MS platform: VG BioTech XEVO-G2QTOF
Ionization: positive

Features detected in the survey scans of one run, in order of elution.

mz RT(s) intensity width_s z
467.046 132 1.9e2 6 -
138.055 132 1.8e2 8 -
111.044 132 1.6e2 15 -
254.101 132 1.5e2 6 -
321.101 133 6.1e2 6 -
129.056 133 2.1e2 7 -
401.155 133 1.7e2 6 -
181.044 133 1.5e2 12 -
373.200 133 6.8e2 2 -
247.129 133 5.2e2 3 -
373.111 133 3.3e2 5 -
182.985 133 2.2e2 5 -
388.133 133 1.7e2 3 -
84.042 133 1.6e2 2 -
113.964 133 1.3e2 11 -
371.145 134 7.2e2 3 1
291.082 134 2.9e2 3 -
198.077 134 2.7e2 3 -
361.156 134 1.2e2 3 -
190.143 134 6.4e2 3 -
382.036 134 6.0e2 5 -
340.107 134 3.2e2 2 -
184.059 134 2.3e2 2 -
298.111 134 2.2e2 4 -
177.055 134 2.1e2 7 -
130.084 134 1.7e2 5 -
318.120 134 1.6e2 3 -
196.565 134 1.5e2 4 -
163.075 135 5.7e2 5 -
145.048 135 4.8e2 4 -
233.079 135 2.7e2 4 -
772.151 135 2.6e2 3 -
171.065 135 2.1e2 6 -
147.064 135 1.8e2 7 -
139.075 135 1.5e2 8 -
199.061 135 1.5e2 10 -
319.079 135 1.4e2 4 -
678.172 135 1.4e2 5 -
459.161 135 1.4e2 4 -
191.070 136 8.4e2 4 -
392.190 136 6.4e2 4 -
527.166 136 3.2e2 4 -
203.081 136 1.7e2 4 -
289.089 136 7.0e2 4 -
107.049 136 3.3e2 4 -
150.065 136 1.7e2 5 -
175.057 136 1.6e2 7 -
383.043 136 1.5e2 4 -
182.117 137 5.6e2 7 -
145.085 137 2.6e2 7 -
145.054 137 2.4e2 4 -
514.238 137 2.0e2 7 -
281.102 137 1.3e2 8 -
158.069 138 8.3e2 5 -
347.144 138 7.9e2 5 1
304.140 138 5.3e2 6 -
127.074 138 4.6e2 8 -
412.040 138 3.6e2 5 -
544.233 138 3.5e2 5 -
182.057 138 2.6e2 5 -
142.085 138 2.5e2 7 -
129.091 138 2.1e2 7 -
252.105 138 1.8e2 8 -
188.037 140 8.3e2 4 -
166.061 140 4.1e2 7 -
133.027 140 2.7e2 5 -
155.069 140 2.5e2 7 -
337.142 141 5.7e2 8 -
164.070 141 5.0e2 9 -
109.063 141 3.5e2 6 -
310.013 141 3.4e2 3 -
195.067 141 3.4e2 5 -
202.048 141 2.0e2 4 -
349.158 141 1.4e2 7 -
352.199 142 2.3e2 7 -
278.605 142 2.2e2 6 -
359.088 142 1.9e2 7 -
209.130 142 1.7e2 5 -
483.197 142 1.5e2 6 -
130.966 143 5.2e2 16 -
208.133 144 2.7e2 4 -
196.095 144 2.0e2 4 -
347.045 144 1.8e2 2 -
358.122 144 1.4e2 4 -
169.049 144 6.7e2 3 -
385.114 144 5.6e2 5 -
113.059 144 3.9e2 5 -
125.058 144 3.4e2 3 -
243.044 144 3.1e2 2 -
221.091 144 2.0e2 6 -
200.091 144 1.7e2 7 -
181.048 145 2.5e2 8 -
170.054 145 2.2e2 3 -
370.005 145 2.1e2 5 -
144.102 145 1.9e2 3 -
659.150 145 1.7e2 2 -
344.107 145 1.4e2 7 -
210.076 145 1.3e2 10 -
137.022 145 4.6e2 5 -
306.157 145 4.0e2 5 -
